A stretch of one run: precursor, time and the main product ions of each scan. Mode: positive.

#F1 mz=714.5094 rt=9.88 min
282.2789 = 0.538
283.2829 = 0.141
304.2631 = 1.000
305.2678 = 0.293
313.2720 = 0.308
575.5002 = 0.349
576.5059 = 0.149
577.5215 = 0.051
599.5001 = 0.057
711.4341 = 0.088

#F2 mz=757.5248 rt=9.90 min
184.0730 = 1.000
185.0795 = 0.042
306.2802 = 0.119
320.2595 = 0.223
433.2332 = 0.105
455.2193 = 0.043
457.2375 = 0.049
575.5016 = 0.050
755.4589 = 0.086
757.5148 = 0.520

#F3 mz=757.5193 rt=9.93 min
184.0734 = 0.798
185.0775 = 0.055
306.2812 = 0.177
320.2553 = 0.117
433.2352 = 0.233
434.2367 = 0.050
457.2359 = 0.077
575.5027 = 0.055
755.4566 = 0.080
757.5187 = 1.000

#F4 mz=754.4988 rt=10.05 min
184.0740 = 0.492
304.2624 = 0.064
306.2798 = 0.968
307.2832 = 0.241
337.1052 = 0.071
337.2746 = 0.075
424.2201 = 0.091
433.2315 = 1.000
434.2346 = 0.218
736.4858 = 0.258

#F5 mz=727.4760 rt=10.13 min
148.9953 = 0.026
589.5200 = 0.026
599.5076 = 0.030
603.5344 = 0.070
605.5579 = 0.040
704.4720 = 0.101
704.9609 = 0.033
727.4721 = 1.000

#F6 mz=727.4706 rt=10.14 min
313.2724 = 0.030
320.2587 = 0.049
603.5334 = 0.040
631.5757 = 0.025
632.5845 = 0.024
704.4703 = 0.053
725.5112 = 0.023
727.4716 = 1.000

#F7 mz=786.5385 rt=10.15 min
117.0907 = 0.014
175.1327 = 0.015
184.0738 = 1.000
185.0783 = 0.073
186.0753 = 0.012
337.2729 = 0.018
647.5945 = 0.043
783.5742 = 0.027
784.5768 = 0.031
786.5385 = 0.539

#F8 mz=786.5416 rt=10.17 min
125.0000 = 0.023
184.0738 = 1.000
185.0770 = 0.082
447.2943 = 0.015
455.2167 = 0.015
647.5999 = 0.034
648.5966 = 0.017
783.5643 = 0.024
784.5849 = 0.025
786.5388 = 0.602

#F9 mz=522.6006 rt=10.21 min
381.3369 = 0.037
522.5970 = 1.000

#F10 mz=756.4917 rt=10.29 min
184.0733 = 0.322
306.2803 = 0.253
307.2821 = 0.033
322.2820 = 0.041
337.2706 = 0.039
433.2284 = 0.160
434.2357 = 0.044
733.4844 = 0.045
736.4855 = 0.053
756.4922 = 1.000

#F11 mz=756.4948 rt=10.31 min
184.0735 = 0.316
306.2809 = 0.151
307.2848 = 0.030
308.2968 = 0.030
322.2740 = 0.038
337.2768 = 0.038
433.2316 = 0.127
434.2334 = 0.029
733.4886 = 0.055
756.4921 = 1.000

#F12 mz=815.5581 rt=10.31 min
184.0739 = 0.476
185.0780 = 0.033
337.1045 = 0.071
631.5644 = 0.037
632.5647 = 0.029
633.5848 = 0.055
673.6146 = 0.330
674.6199 = 0.122
675.6249 = 0.038
815.5587 = 1.000

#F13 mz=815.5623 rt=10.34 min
117.0900 = 0.028
184.0741 = 0.328
337.1014 = 0.039
505.3314 = 0.022
633.5850 = 0.029
673.6119 = 0.197
674.6151 = 0.066
675.6171 = 0.032
687.6247 = 0.024
815.5613 = 1.000

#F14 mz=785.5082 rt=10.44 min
184.0742 = 1.000
185.0773 = 0.055
306.2836 = 0.027
433.2344 = 0.090
455.2162 = 0.047
647.6057 = 0.030
767.4830 = 0.110
768.4836 = 0.060
782.5740 = 0.029
785.5126 = 0.767

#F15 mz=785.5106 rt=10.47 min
87.0463 = 0.037
184.0736 = 1.000
185.0742 = 0.059
433.2281 = 0.034
455.2126 = 0.081
762.5079 = 0.042
763.0128 = 0.044
767.4879 = 0.102
768.4860 = 0.072
785.5128 = 0.991

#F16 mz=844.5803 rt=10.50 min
184.0731 = 0.241
186.1236 = 0.046
282.2798 = 0.032
447.2946 = 0.055
591.5057 = 0.054
657.5931 = 0.030
659.6034 = 0.064
844.5795 = 1.000

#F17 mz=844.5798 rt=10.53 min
99.0826 = 0.024
117.0925 = 0.022
184.0728 = 0.091
282.2786 = 0.021
551.4947 = 0.019
591.5096 = 0.026
621.4237 = 0.016
659.5911 = 0.027
680.4638 = 0.020
844.5811 = 1.000

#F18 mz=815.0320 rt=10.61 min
184.0721 = 0.135
306.2774 = 0.042
337.2713 = 0.030
533.3349 = 0.028
591.3712 = 0.028
673.6147 = 0.385
674.6162 = 0.161
675.6249 = 0.035
707.4634 = 0.029
815.0360 = 1.000

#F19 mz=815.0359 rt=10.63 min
184.0736 = 0.190
417.2524 = 0.034
475.2913 = 0.043
533.3328 = 0.034
591.3768 = 0.040
673.6126 = 0.353
674.6178 = 0.123
675.6154 = 0.061
765.5059 = 0.034
815.0343 = 1.000

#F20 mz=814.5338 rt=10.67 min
157.1229 = 0.026
184.0736 = 0.127
337.2778 = 0.036
417.2462 = 0.033
673.6139 = 0.354
674.6158 = 0.186
675.6131 = 0.052
688.6314 = 0.025
791.5312 = 0.037
814.5336 = 1.000

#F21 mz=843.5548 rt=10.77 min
87.0451 = 0.033
99.0818 = 0.024
184.0726 = 0.054
203.1250 = 0.022
533.3265 = 0.030
591.3660 = 0.025
649.4100 = 0.033
707.4552 = 0.029
821.0590 = 0.020
843.5561 = 1.000

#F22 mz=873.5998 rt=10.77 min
308.2953 = 0.026
389.2592 = 0.027
563.3841 = 0.026
577.5206 = 0.029
591.4864 = 0.021
737.5078 = 0.022
869.7158 = 0.037
870.7272 = 0.057
871.7252 = 0.024
873.6011 = 1.000

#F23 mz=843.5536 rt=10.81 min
87.0455 = 0.029
157.1228 = 0.018
184.0728 = 0.034
417.2417 = 0.033
475.2902 = 0.033
533.3318 = 0.033
534.3323 = 0.025
707.4534 = 0.020
820.5559 = 0.018
843.5560 = 1.000

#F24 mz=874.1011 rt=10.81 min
505.3345 = 0.031
563.3751 = 0.024
575.5007 = 0.029
577.5154 = 0.023
621.4243 = 0.030
737.5095 = 0.022
843.5602 = 0.037
870.7248 = 0.073
872.5832 = 0.086
874.1011 = 1.000

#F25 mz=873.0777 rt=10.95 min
87.0454 = 0.029
417.2424 = 0.035
533.3318 = 0.031
649.4188 = 0.036
707.4565 = 0.034
869.6729 = 0.026
869.7229 = 0.063
870.6064 = 0.026
870.7213 = 0.059
873.0786 = 1.000

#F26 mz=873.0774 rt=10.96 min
200.1243 = 0.024
417.2465 = 0.035
475.2930 = 0.029
591.3727 = 0.030
591.4996 = 0.020
649.4129 = 0.023
707.4634 = 0.023
869.7228 = 0.058
870.7283 = 0.055
873.0745 = 1.000

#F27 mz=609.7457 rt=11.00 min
282.3153 = 0.256
607.5228 = 0.090
609.7466 = 1.000

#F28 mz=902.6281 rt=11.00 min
157.1002 = 0.021
175.1334 = 0.017
337.1708 = 0.018
447.2932 = 0.019
563.3780 = 0.039
599.5148 = 0.024
902.6208 = 1.000

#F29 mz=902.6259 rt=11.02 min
233.1836 = 0.026
273.1884 = 0.023
389.2447 = 0.042
447.2854 = 0.026
505.3369 = 0.026
563.3724 = 0.030
621.4102 = 0.033
679.4631 = 0.026
737.5008 = 0.035
902.6202 = 1.000

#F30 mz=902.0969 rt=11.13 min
87.0446 = 0.030
157.1234 = 0.021
206.1417 = 0.018
475.2947 = 0.019
533.3372 = 0.019
591.3723 = 0.020
649.4299 = 0.020
707.4567 = 0.027
899.6089 = 0.019
902.0989 = 1.000

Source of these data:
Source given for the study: food metagenome
Acquired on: maXis
Sample: extract: ethanol-water; method: C18 reverse phase, positive ESI, maXis Impact HD; material: food
Title: GFOP - Food - Plate1-26;28
Accession: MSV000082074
